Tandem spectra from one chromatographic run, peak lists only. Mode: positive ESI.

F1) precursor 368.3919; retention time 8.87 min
mass/charge,abundance %
83.0868,12
144.1390,8
171.1014,8
183.1863,10
184.1924,9
239.2608,8
314.3105,10
348.3012,12
349.3212,16
368.3891,100

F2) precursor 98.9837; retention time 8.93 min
mass/charge,abundance %
98.9478,11
98.9837,100
99.0484,5

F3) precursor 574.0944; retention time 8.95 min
mass/charge,abundance %
81.0307,10
117.0898,100
135.1078,11
175.1316,46
186.1269,16
204.1554,14
215.1480,17
244.1644,22
418.2997,11
571.4181,17

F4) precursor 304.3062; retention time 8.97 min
mass/charge,abundance %
85.0988,92
131.0912,100
199.1662,72
229.1418,58
235.1675,67
269.2783,61

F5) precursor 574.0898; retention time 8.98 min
mass/charge,abundance %
81.0323,39
99.0804,23
115.0800,23
117.0933,100
157.1041,25
166.1285,20
175.1331,61
186.1242,18
215.1468,40
233.1757,18

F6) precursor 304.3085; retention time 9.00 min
mass/charge,abundance %
80.0506,94
189.0946,100
203.1093,97
213.1925,65
226.8761,65
286.9956,59
302.3101,59

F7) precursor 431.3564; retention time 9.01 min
mass/charge,abundance %
98.9836,100
116.9915,10
165.0937,9
166.0556,7
167.0716,23
175.1097,7
189.1629,8
263.2084,8
267.1739,13
429.3718,16

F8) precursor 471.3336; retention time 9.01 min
mass/charge,abundance %
126.0907,9
207.9819,7
267.8774,6
293.2514,6
352.2858,8
436.2137,7
468.5296,17
469.2167,7
469.4113,8
471.3306,100

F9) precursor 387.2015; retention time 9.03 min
mass/charge,abundance %
130.0607,10
147.0406,7
153.1694,11
255.1577,7
286.1709,10
339.3528,16
341.1986,12
383.7915,8
385.2589,17
387.1970,100

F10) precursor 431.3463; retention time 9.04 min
mass/charge,abundance %
98.9847,100
165.0910,10
167.0703,12
193.0821,8
217.1203,6
221.1195,9
267.1711,9
429.2829,7
429.3271,7
431.3509,22

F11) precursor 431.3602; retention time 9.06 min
mass/charge,abundance %
98.9840,100
151.0750,12
165.0556,10
165.0920,28
167.0690,11
179.0690,9
203.1100,9
429.2802,20
429.3247,10
429.3799,10

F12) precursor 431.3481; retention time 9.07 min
mass/charge,abundance %
80.9756,10
98.9830,100
167.0732,32
213.0539,10
221.1173,16
305.2133,16
385.2420,13
429.2853,40
429.3717,15
431.3516,62

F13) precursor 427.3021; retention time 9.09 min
mass/charge,abundance %
90.9717,9
149.0952,15
156.1056,7
163.0743,9
165.0959,11
167.0729,7
275.1953,7
305.2127,7
415.2639,9
427.3035,100

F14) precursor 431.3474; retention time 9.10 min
mass/charge,abundance %
98.9836,100
111.1143,5
116.9959,13
165.0920,19
167.0688,14
179.1138,7
429.2750,12
429.3121,8
429.3744,25
431.3517,53

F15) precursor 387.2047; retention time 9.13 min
mass/charge,abundance %
120.0838,11
128.0367,7
131.0669,7
162.1118,12
225.1074,6
281.0474,7
339.3562,9
341.2009,14
385.2610,24
387.2002,100

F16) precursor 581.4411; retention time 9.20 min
mass/charge,abundance %
97.0317,7
206.1415,8
289.2924,8
324.2929,9
325.2951,11
578.4859,9
579.2485,14
579.3438,15
579.5570,7
581.4443,100

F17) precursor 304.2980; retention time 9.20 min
mass/charge,abundance %
81.0520,69
123.0824,100
285.0586,72

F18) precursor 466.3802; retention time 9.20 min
mass/charge,abundance %
81.0695,42
83.0838,68
98.9818,100
149.1360,68
171.0126,40
232.0605,46
238.1461,57
284.2939,40
407.1277,45
464.0679,48

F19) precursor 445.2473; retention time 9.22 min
mass/charge,abundance %
149.0229,24
175.1358,8
205.1971,7
258.1214,6
341.1951,8
343.1840,10
399.2388,10
443.3077,16
443.3402,21
445.2431,100

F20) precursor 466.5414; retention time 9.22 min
mass/charge,abundance %
98.9829,48
147.1201,57
151.0957,65
239.1464,100
267.1394,42
284.2579,37
351.2292,37
355.3015,37
446.3937,37
464.4981,48

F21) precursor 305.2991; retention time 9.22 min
mass/charge,abundance %
80.0503,61
81.0525,100
158.9739,58
185.8866,55
283.2847,82

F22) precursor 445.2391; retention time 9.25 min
mass/charge,abundance %
133.1021,9
149.0231,9
399.2338,10
400.2283,12
429.1066,12
442.3675,13
443.2446,12
443.2944,30
443.3420,71
445.2382,100

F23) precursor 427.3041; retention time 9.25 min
mass/charge,abundance %
123.0399,8
127.1474,8
149.1300,8
199.1141,8
221.1269,10
236.8546,9
337.3300,9
357.1405,8
373.3153,8
427.3056,100

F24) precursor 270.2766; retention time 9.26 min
mass/charge,abundance %
136.1202,40
141.1178,32
190.0966,31
191.1754,37
196.1634,46
270.2762,100

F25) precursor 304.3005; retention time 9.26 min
mass/charge,abundance %
80.0493,11
107.0681,7
143.1149,4
247.0089,4
275.1199,3
285.1333,4
287.1137,3
302.2685,3
302.3097,5
304.3020,100

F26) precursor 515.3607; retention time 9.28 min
mass/charge,abundance %
84.0463,8
181.1204,6
226.8738,7
431.3573,9
467.2438,7
470.3263,7
512.4993,11
513.3637,16
513.5148,14
515.3568,100

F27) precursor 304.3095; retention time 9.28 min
mass/charge,abundance %
80.0499,100
81.0467,20
135.0296,20
229.1462,22
286.1649,21
302.3006,34

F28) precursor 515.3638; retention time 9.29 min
mass/charge,abundance %
98.9846,21
311.2957,8
446.9758,7
470.2943,8
495.3518,8
512.3958,9
512.5271,7
513.3356,9
513.4967,7
515.3586,100

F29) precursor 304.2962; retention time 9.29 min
mass/charge,abundance %
80.0472,88
113.0544,91
162.9105,64
233.0774,73
241.0267,58
256.2519,64
284.8209,100
302.3036,64

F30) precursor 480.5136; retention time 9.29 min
mass/charge,abundance %
81.0318,10
87.0465,8
98.9857,25
226.2203,9
228.2384,12
269.1998,8
298.1385,11
317.0974,10
421.2122,9
480.5169,100

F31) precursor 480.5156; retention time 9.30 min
mass/charge,abundance %
87.0447,15
98.9831,8
145.1025,5
177.1662,6
192.0780,6
324.1780,6
421.1849,7
435.3558,6
466.3635,6
480.5180,100

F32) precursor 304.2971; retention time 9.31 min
mass/charge,abundance %
80.0511,100
199.1185,26
247.8132,74

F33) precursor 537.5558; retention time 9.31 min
mass/charge,abundance %
87.0397,9
91.8869,9
117.0937,9
215.1612,10
281.2974,10
282.2809,100
299.3101,34
300.3075,9
479.3505,11
535.3264,14

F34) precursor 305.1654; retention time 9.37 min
mass/charge,abundance %
80.0506,100
80.9458,45
96.0880,61
97.0990,61
168.0419,55
177.1676,58
199.0926,58
251.0913,61
287.1750,89

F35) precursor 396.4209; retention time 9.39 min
mass/charge,abundance %
100.1226,9
116.0992,9
117.0558,8
144.0785,13
173.0668,11
187.1626,10
195.1306,7
293.9690,10
304.0347,7
396.4238,100

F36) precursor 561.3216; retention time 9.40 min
mass/charge,abundance %
276.2522,7
282.2794,42
299.3090,6
309.3321,6
310.3110,39
327.3306,9
454.9659,8
516.3110,13
559.3789,69
561.3286,100

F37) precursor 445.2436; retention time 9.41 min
mass/charge,abundance %
109.0986,7
119.0857,8
137.1371,9
203.1501,13
299.1613,8
403.3048,8
425.2483,8
443.2930,27
443.3373,70
445.2380,100

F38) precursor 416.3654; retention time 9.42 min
mass/charge,abundance %
119.0844,26
135.0785,21
149.0114,12
150.0697,30
151.0749,60
191.1096,23
192.1071,16
205.1249,24
414.2888,11
416.3692,100

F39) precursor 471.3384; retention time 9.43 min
mass/charge,abundance %
85.0976,40
133.0886,41
175.1423,57
411.7862,66
423.3216,43
468.3687,48
468.4109,47
468.5029,45
468.5625,100
468.9954,66

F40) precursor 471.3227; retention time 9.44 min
mass/charge,abundance %
81.0341,100
277.1430,59
283.1785,41
307.1111,55
332.2295,39
468.0173,52
468.3477,95
468.4364,55
468.5455,84
469.3616,48

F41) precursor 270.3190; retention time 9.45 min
mass/charge,abundance %
92.0501,7
113.1299,5
135.0740,9
226.2460,8
252.1673,4
256.2223,10
270.3182,100

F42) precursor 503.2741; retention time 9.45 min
mass/charge,abundance %
84.0415,33
175.1316,43
399.2332,89
425.8438,38
457.2748,79
459.2984,38
500.3906,43
501.3012,100
501.3300,98
501.3865,59

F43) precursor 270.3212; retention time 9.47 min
mass/charge,abundance %
217.1135,100
250.9684,80

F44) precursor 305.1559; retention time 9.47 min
mass/charge,abundance %
80.0493,6
113.0589,7
174.0208,6
179.0680,4
205.1145,5
231.0779,3
287.1627,3
303.0994,6
305.1579,100

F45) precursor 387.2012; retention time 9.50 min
mass/charge,abundance %
157.0997,5
242.1071,4
281.0541,3
284.1179,4
339.3311,4
341.2028,14
343.1997,4
385.0904,4
385.2525,11
387.2010,100

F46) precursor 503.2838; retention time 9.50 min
mass/charge,abundance %
149.1297,8
163.9078,6
195.1077,7
328.8940,11
425.8124,6
457.2440,11
457.2719,20
501.3008,7
501.3464,21
503.2800,100

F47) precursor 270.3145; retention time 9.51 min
mass/charge,abundance %
237.0128,4
252.2056,6
254.1384,8
270.3172,100

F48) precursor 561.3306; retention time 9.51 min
mass/charge,abundance %
81.0299,8
101.0764,9
257.1646,8
282.2776,40
310.3146,22
521.3081,9
559.1971,7
559.3787,100
559.5153,15
561.3259,100

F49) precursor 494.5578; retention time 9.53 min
mass/charge,abundance %
89.0587,6
98.9830,25
116.9942,6
267.1797,6
420.2377,6
435.3697,6
457.3259,6
457.4957,9
491.3221,6
494.5639,100

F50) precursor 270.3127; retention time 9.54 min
mass/charge,abundance %
76.0753,9
85.1028,11
141.1284,7
151.1095,8
195.1699,5
212.2036,7
229.1140,6
270.3158,100

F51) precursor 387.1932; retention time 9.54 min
mass/charge,abundance %
126.1313,9
149.1280,7
175.0770,11
183.0532,13
209.0703,10
213.1628,9
255.2681,10
371.2307,7
385.2511,20
387.1983,100

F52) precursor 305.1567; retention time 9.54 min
mass/charge,abundance %
113.0568,7
139.0643,6
157.1089,12
303.2799,5
303.3120,5
305.1581,100

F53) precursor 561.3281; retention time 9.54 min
mass/charge,abundance %
193.1383,8
282.2798,33
310.3137,28
415.2683,7
515.3210,9
516.3107,14
559.2759,7
559.3809,84
559.5286,18
561.3215,100

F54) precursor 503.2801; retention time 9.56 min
mass/charge,abundance %
147.1249,8
283.2814,7
328.8402,9
338.3425,7
411.2640,6
456.3125,7
457.2787,20
501.3031,8
501.3913,6
503.2817,100

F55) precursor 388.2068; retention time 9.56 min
mass/charge,abundance %
149.1326,32
223.0734,30
226.0435,33
283.1489,71
327.2010,26
341.1918,100
342.2123,39
386.2628,67
386.3148,30
388.2055,50

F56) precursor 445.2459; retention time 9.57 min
mass/charge,abundance %
194.1276,5
341.2007,7
343.2041,3
368.2161,4
369.1474,4
399.2389,10
430.1010,5
443.3011,21
443.3307,25
445.2415,100

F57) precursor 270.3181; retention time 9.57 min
mass/charge,abundance %
85.1002,8
125.0999,9
151.0404,4
270.3163,100

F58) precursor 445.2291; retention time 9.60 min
mass/charge,abundance %
125.1360,20
133.0865,18
341.1967,15
346.2049,18
382.6987,27
399.2391,30
415.2260,19
442.4260,14
443.3015,77
443.3334,100

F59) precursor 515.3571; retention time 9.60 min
mass/charge,abundance %
123.1178,6
204.1436,8
283.2645,20
327.1964,5
350.9717,6
394.3044,9
459.2974,5
512.3843,6
513.3432,9
515.3565,100

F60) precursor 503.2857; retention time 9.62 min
mass/charge,abundance %
121.0270,7
240.2786,6
275.1319,8
399.2368,15
408.4173,7
457.2846,15
458.2881,11
458.9652,8
501.3414,14
503.2845,100

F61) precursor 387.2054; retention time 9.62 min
mass/charge,abundance %
87.0408,14
118.0957,12
219.1039,10
324.3294,13
341.1961,38
359.2017,8
385.1824,8
385.2623,100
385.3365,20

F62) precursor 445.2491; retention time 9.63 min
mass/charge,abundance %
152.1426,8
165.0877,8
167.0728,10
297.2061,8
310.2011,9
353.2316,7
399.2333,30
443.3021,11
443.3404,38
445.2458,100

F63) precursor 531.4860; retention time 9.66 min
mass/charge,abundance %
119.0010,10
170.1107,5
184.8825,4
190.9039,5
196.9142,6
371.0977,7
456.4624,4
488.2652,4
529.3704,4
531.4925,100

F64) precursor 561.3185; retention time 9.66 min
mass/charge,abundance %
175.0976,9
184.8985,9
266.2957,9
282.2780,19
310.3114,12
515.3182,20
516.3395,16
517.3082,9
559.3809,100
559.5301,12

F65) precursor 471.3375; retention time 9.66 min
mass/charge,abundance %
121.1031,9
137.1281,5
179.0680,6
261.8098,8
388.9625,7
447.2683,6
468.5441,10
469.2168,15
469.3114,13
471.3312,100

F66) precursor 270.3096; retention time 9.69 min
mass/charge,abundance %
85.1005,60
124.9938,100
153.0518,42
161.1099,74
186.0983,34
207.1303,48
231.1201,64

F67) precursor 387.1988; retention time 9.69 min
mass/charge,abundance %
135.1254,7
163.9495,7
261.2559,4
284.1520,4
339.2206,7
341.2023,17
369.2158,4
385.2542,22
385.2968,17
387.1973,100

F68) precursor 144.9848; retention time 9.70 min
mass/charge,abundance %
121.9656,100
131.9608,14
144.9843,10

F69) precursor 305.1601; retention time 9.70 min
mass/charge,abundance %
80.0498,11
248.1578,12
303.1427,17
305.1586,100

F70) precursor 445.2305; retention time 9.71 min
mass/charge,abundance %
150.0270,15
187.0508,13
226.0643,10
341.1911,27
357.8216,23
379.0393,19
399.2385,51
416.2292,23
426.2951,24
443.3318,100

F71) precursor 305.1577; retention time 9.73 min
mass/charge,abundance %
80.0475,16
88.9946,8
92.0582,8
166.8422,6
199.1684,6
229.0827,10
233.1085,8
262.2539,10
303.2318,8
305.1619,100

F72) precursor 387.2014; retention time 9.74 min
mass/charge,abundance %
79.1152,5
172.1828,3
235.1767,3
299.1494,5
339.2346,3
341.1977,7
385.2263,6
385.2547,11
385.3070,9
387.2001,100

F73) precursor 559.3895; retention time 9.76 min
mass/charge,abundance %
85.0635,7
87.0464,8
298.9880,8
414.8206,6
457.2716,8
515.3317,18
556.3180,8
556.3732,10
557.3615,7
559.3812,100

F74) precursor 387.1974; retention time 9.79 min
mass/charge,abundance %
209.0838,4
270.9597,5
324.3353,6
330.3351,4
339.8477,5
341.1909,13
367.3929,6
385.2588,37
385.2970,10
387.2007,100

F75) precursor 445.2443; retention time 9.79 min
mass/charge,abundance %
167.0359,7
180.1039,8
249.1735,9
341.2078,8
399.2360,18
400.2441,8
404.9890,8
443.3048,32
443.3313,41
445.2417,100

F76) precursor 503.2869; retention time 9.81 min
mass/charge,abundance %
84.0788,5
113.0595,6
133.0870,9
143.0013,5
249.1351,5
332.8872,5
500.1126,6
501.2527,7
501.3454,16
503.2867,100

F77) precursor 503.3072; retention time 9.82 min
mass/charge,abundance %
94.0373,72
175.1388,94
205.1111,72
222.9788,78
363.2817,67
399.2535,89
457.2756,100
465.0180,97
501.3394,81
501.4908,89

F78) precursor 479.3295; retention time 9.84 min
mass/charge,abundance %
98.9830,35
101.0699,9
165.0895,9
216.7674,7
239.1436,10
264.7848,9
270.1141,9
283.1702,11
435.3593,15
479.3251,100

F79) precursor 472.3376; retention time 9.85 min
mass/charge,abundance %
90.9790,38
98.9843,100
111.1135,45
175.1481,50
186.9371,57
218.1985,36
221.2366,33
267.1627,48
305.0251,33
402.6856,33

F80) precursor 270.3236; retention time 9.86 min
mass/charge,abundance %
135.0880,58
148.0846,58
158.0933,54
215.2245,100
217.8914,33
227.1248,54
234.2135,42
250.9628,56
251.1564,46

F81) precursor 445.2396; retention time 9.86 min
mass/charge,abundance %
177.1267,5
214.9695,4
225.1861,6
285.1823,5
399.1725,5
400.2333,5
443.2178,7
443.2964,20
443.3339,16
445.2405,100

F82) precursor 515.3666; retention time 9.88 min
mass/charge,abundance %
80.0515,62
84.0431,86
124.0877,60
146.1072,55
242.2405,57
267.1655,93
469.3160,100
488.9956,57
490.8102,64
513.4884,57

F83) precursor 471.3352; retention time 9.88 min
mass/charge,abundance %
85.1020,8
117.0865,5
285.0905,5
313.2807,7
427.2717,5
431.9158,7
468.4183,5
468.5487,6
469.3195,9
471.3321,100

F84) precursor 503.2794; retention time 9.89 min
mass/charge,abundance %
296.8184,6
413.2791,4
424.1812,4
426.2890,4
443.3269,6
457.2701,12
458.2863,4
501.3361,17
501.3788,14
503.2821,100

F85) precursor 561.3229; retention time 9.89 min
mass/charge,abundance %
124.0837,7
310.3121,12
457.2832,11
515.3203,10
547.5300,7
558.4443,7
559.2366,14
559.3845,99
559.5272,7
561.3264,100

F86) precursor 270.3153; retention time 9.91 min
mass/charge,abundance %
85.0962,9
270.3174,100

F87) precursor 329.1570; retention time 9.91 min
mass/charge,abundance %
90.9789,7
149.1245,6
155.0332,5
194.1172,4
284.1811,7
311.1717,6
329.1544,100

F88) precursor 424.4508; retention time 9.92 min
mass/charge,abundance %
80.9487,12
172.1716,9
200.2063,8
223.1206,11
247.2042,9
256.2597,23
422.3616,9
422.4762,8
424.4540,100

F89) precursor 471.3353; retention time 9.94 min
mass/charge,abundance %
87.0435,4
203.0363,4
207.1396,3
254.9843,3
273.2125,3
331.1701,3
411.4825,3
425.3006,3
468.5495,5
471.3290,100

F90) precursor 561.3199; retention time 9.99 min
mass/charge,abundance %
97.0646,5
159.0023,5
282.2822,10
310.3102,17
371.7253,6
515.3197,18
558.4510,6
559.3813,99
559.5164,16
561.3241,100

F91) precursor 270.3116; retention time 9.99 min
mass/charge,abundance %
85.1035,100
161.1304,49
184.8929,30
253.1182,51

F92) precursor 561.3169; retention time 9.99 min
mass/charge,abundance %
150.1384,7
160.1058,6
183.0624,6
298.1692,7
457.2803,8
469.3130,11
515.3231,10
559.3794,78
559.5134,30
561.3241,100

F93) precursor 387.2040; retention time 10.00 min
mass/charge,abundance %
141.0901,8
149.0897,10
236.2841,8
341.1935,27
342.1848,6
371.2261,10
385.2520,36
385.2992,7
385.4709,9
387.1986,100

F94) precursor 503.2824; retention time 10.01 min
mass/charge,abundance %
87.0422,4
359.2200,4
371.1857,5
399.2365,5
457.2783,20
467.8568,5
500.6106,4
501.1975,6
501.3800,10
503.2843,100

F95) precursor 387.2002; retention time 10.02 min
mass/charge,abundance %
133.0852,4
165.0918,5
190.8935,4
243.0549,4
341.1933,4
342.1994,5
372.0828,5
385.2216,8
385.2573,23
387.2004,100

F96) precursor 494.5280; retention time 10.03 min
mass/charge,abundance %
87.0441,77
98.9793,81
116.0789,55
189.0109,49
244.2876,72
316.8025,51
326.8748,60
363.7941,55
435.3683,100
437.2112,55

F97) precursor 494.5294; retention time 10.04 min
mass/charge,abundance %
98.9824,21
158.9659,9
189.1604,7
218.8680,9
398.2515,8
415.2112,9
453.3394,7
459.8167,10
477.8132,8
494.5365,100

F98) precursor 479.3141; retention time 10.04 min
mass/charge,abundance %
98.9850,100
99.0783,88
124.9391,71
133.0821,74
140.9782,69
227.2022,69
267.1722,100
284.8150,74
362.1677,86
477.2802,88

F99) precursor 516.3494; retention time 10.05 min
mass/charge,abundance %
84.0393,18
98.9848,18
234.1374,32
405.1771,19
470.3227,17
471.0045,17
479.2949,17
479.3388,14
514.4070,24
516.3555,100

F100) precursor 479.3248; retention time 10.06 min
mass/charge,abundance %
98.9842,34
115.1136,7
173.1328,5
239.1486,5
242.9853,5
268.1747,4
299.0623,5
477.1546,6
477.2181,7
479.3252,100

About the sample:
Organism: Homo sapiens
MS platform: maXis impact HD
Sample: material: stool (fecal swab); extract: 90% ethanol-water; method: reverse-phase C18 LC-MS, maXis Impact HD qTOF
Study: American Gut Phase 1 - Metabolomics
